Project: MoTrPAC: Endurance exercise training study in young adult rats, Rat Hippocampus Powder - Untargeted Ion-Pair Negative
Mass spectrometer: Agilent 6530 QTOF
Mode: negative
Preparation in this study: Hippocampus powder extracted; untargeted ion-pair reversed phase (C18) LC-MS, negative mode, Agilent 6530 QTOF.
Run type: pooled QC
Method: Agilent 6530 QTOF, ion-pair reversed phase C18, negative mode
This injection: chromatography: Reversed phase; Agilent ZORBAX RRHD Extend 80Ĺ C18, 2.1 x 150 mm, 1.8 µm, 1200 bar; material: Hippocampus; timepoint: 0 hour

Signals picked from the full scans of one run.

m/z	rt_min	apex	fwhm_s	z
644.207	2.21	1.2e3	6	-
628.045	2.23	2.3e3	10	-
480.203	2.23	2.1e3	7	-
529.177	2.23	2.0e3	20	-
535.107	2.23	1.4e3	8	-
536.207	2.23	1.4e3	8	-
616.093	2.23	1.2e3	6	-
458.103	2.25	1.5e3	13	-
540.110	2.25	1.2e3	7	-
534.087	2.26	2.5e3	10	-
546.041	2.26	1.7e3	29	-
463.017	2.26	1.6e3	6	-
552.060	2.26	1.6e3	9	-
610.069	2.26	1.5e3	12	-
735.082	2.26	1.2e3	8	-
424.136	2.30	3.1e3	7	-
699.109	2.30	1.2e3	7	-
634.061	2.31	1.5e3	12	-
395.096	2.31	1.4e3	6	-
616.075	2.31	1.3e3	5	-
306.050	2.33	1.5e3	12	-
371.189	2.33	1.2e3	9	-
412.112	2.35	2.7e3	9	-
470.056	2.35	2.2e3	24	-
623.133	2.35	1.8e3	20	-
294.094	2.35	1.8e3	19	-
453.192	2.35	1.4e3	19	-
700.223	2.35	1.4e3	5	-
665.158	2.35	1.2e3	10	-
130.088	2.36	4.3e3	11	-
212.091	2.36	2.8e3	12	-
605.158	2.36	2.2e3	12	-
376.098	2.36	2.0e3	15	-
523.057	2.36	1.7e3	6	-
607.291	2.36	1.6e3	7	-
640.167	2.36	1.6e3	10	-
532.194	2.36	1.6e3	5	-
618.220	2.36	1.6e3	16	-
528.069	2.36	1.5e3	31	-
388.053	2.36	1.5e3	23	-
545.042	2.36	1.4e3	7	-
617.111	2.36	1.3e3	17	-
534.217	2.36	1.3e3	7	-
518.246	2.38	5.1e3	8	-
512.225	2.38	4.7e3	7	1
289.184	2.38	4.7e3	7	-
359.150	2.38	4.4e3	10	1
441.153	2.38	4.2e3	12	1
523.156	2.38	3.8e3	13	-
589.320	2.38	3.7e3	6	-
110.025	2.38	3.5e3	10	-
643.173	2.38	3.3e3	11	-
117.929	2.38	3.3e3	16	-
567.190	2.38	2.7e3	8	-
288.076	2.38	2.6e3	20	-
600.249	2.38	2.6e3	10	-
448.194	2.38	2.5e3	7	-
720.266	2.38	2.5e3	9	-
524.266	2.38	2.4e3	7	-
612.202	2.38	2.3e3	8	-
595.338	2.38	2.3e3	7	-
665.302	2.38	2.3e3	7	-
565.182	2.38	2.1e3	9	-
200.057	2.38	2.0e3	8	-
671.322	2.38	2.0e3	7	-
100.933	2.38	1.9e3	14	-
536.060	2.38	1.9e3	12	-
683.274	2.38	1.9e3	7	-
492.094	2.38	1.9e3	5	-
342.988	2.38	1.8e3	15	-
645.168	2.38	1.8e3	10	-
716.244	2.38	1.8e3	7	-
718.254	2.38	1.7e3	6	-
423.082	2.38	1.7e3	13	-
694.206	2.38	1.6e3	9	-
736.378	2.38	1.6e3	4	-
606.180	2.38	1.6e3	4	-
465.144	2.38	1.6e3	12	-
588.211	2.38	1.5e3	8	-
461.124	2.38	1.5e3	6	-
689.297	2.38	1.5e3	6	-
747.306	2.38	1.5e3	6	-
583.154	2.38	1.5e3	7	-
606.273	2.38	1.4e3	7	-
688.183	2.38	1.4e3	5	-
428.076	2.38	1.4e3	12	-
784.293	2.38	1.4e3	8	-
708.311	2.38	1.3e3	7	-
682.255	2.38	1.3e3	18	-
637.235	2.38	1.3e3	10	-
528.196	2.38	1.3e3	7	-
827.221	2.38	1.3e3	6	-
383.141	2.38	1.3e3	5	-
136.107	2.38	1.2e3	4	-
707.119	2.38	1.2e3	7	-
616.221	2.38	1.1e3	6	-
365.169	2.40	5.3e3	9	-
130.944	2.40	4.8e3	28	-
478.142	2.40	4.5e3	13	-
402.159	2.40	4.1e3	10	-
487.090	2.40	3.7e3	10	-
563.169	2.40	3.5e3	9	-
714.247	2.40	3.1e3	7	-
696.274	2.40	3.1e3	8	1
594.229	2.40	2.8e3	9	-
583.299	2.40	2.8e3	7	-
442.262	2.40	2.7e3	6	-
541.129	2.40	2.4e3	12	-
454.215	2.40	2.3e3	5	-
530.200	2.40	2.2e3	6	-
377.124	2.40	2.2e3	8	-
796.249	2.40	1.8e3	8	-
651.186	2.40	1.8e3	10	-
676.233	2.40	1.7e3	18	-
742.394	2.40	1.7e3	4	-
681.136	2.40	1.6e3	14	-
484.162	2.40	1.5e3	10	-
569.187	2.40	1.5e3	8	-
601.269	2.40	1.5e3	6	-
569.093	2.40	1.5e3	7	-
734.220	2.40	1.4e3	4	-
510.114	2.40	1.4e3	10	-
523.052	2.40	1.3e3	13	-
646.175	2.40	1.3e3	8	-
855.369	2.40	1.3e3	4	-
683.130	2.40	1.2e3	6	-
860.188	2.40	1.2e3	6	-
758.238	2.40	1.2e3	9	-
493.111	2.40	1.2e3	11	-
558.163	2.41	4.6e3	7	1
625.201	2.41	4.6e3	10	1
430.076	2.41	4.2e3	11	1
702.293	2.41	3.9e3	8	-
447.172	2.41	3.6e3	12	-
490.098	2.41	3.0e3	10	-
543.198	2.41	2.9e3	10	-
564.181	2.41	2.6e3	8	-
132.924	2.41	2.3e3	13	-
379.174	2.41	1.5e3	9	-
591.116	2.41	1.5e3	10	-
536.217	2.41	1.5e3	6	-
570.142	2.41	1.4e3	9	-
689.130	2.41	1.4e3	9	-
325.984	2.41	1.3e3	11	-
571.197	2.41	1.3e3	7	-
547.149	2.41	1.3e3	15	-
705.134	2.41	1.2e3	8	-
326.069	2.41	1.2e3	11	-
370.080	2.43	3.5e3	21	-
662.187	2.43	2.7e3	10	1
647.180	2.43	2.7e3	10	1
555.235	2.43	2.7e3	10	-
540.044	2.43	2.6e3	12	-
878.254	2.43	1.5e3	9	-
778.277	2.43	1.4e3	9	-
599.139	2.43	1.4e3	18	-
500.125	2.43	1.3e3	14	-
574.095	2.43	1.3e3	13	-
590.068	2.43	1.3e3	10	-
368.076	2.43	1.2e3	13	-
472.125	2.45	4.5e3	11	-
576.110	2.45	3.4e3	14	1
512.080	2.45	3.3e3	14	1
631.220	2.45	3.0e3	11	-
543.050	2.45	2.6e3	12	1
114.935	2.45	2.2e3	10	-
572.100	2.45	2.2e3	14	-
111.021	2.45	1.9e3	12	-
407.068	2.45	1.9e3	17	-
649.191	2.45	1.8e3	11	-
446.067	2.45	1.7e3	22	-
725.177	2.45	1.7e3	12	-
701.095	2.45	1.6e3	13	-
656.172	2.45	1.5e3	9	-
378.118	2.45	1.4e3	9	-
540.102	2.45	1.4e3	8	-
698.121	2.45	1.4e3	9	-
585.102	2.45	1.3e3	4	-
658.108	2.45	1.3e3	9	-
674.140	2.45	1.2e3	12	-
616.074	2.45	1.2e3	7	-
634.059	2.45	1.2e3	4	-
509.113	2.46	4.2e3	12	-
99.926	2.46	2.7e3	16	-
134.047	2.46	2.5e3	10	-
534.076	2.46	2.3e3	14	-
494.108	2.46	2.1e3	15	-
347.048	2.46	2.0e3	18	-
416.017	2.46	1.9e3	15	-
612.047	2.46	1.8e3	8	-
464.036	2.46	1.6e3	25	-
588.059	2.46	1.5e3	7	-
653.205	2.46	1.3e3	8	-
592.081	2.46	1.2e3	11	-
607.085	2.46	1.1e3	7	-
325.065	2.48	4.7e3	14	-
401.051	2.48	4.4e3	12	-
554.127	2.48	3.8e3	14	-
452.083	2.48	2.9e3	25	-
552.056	2.48	1.8e3	18	-
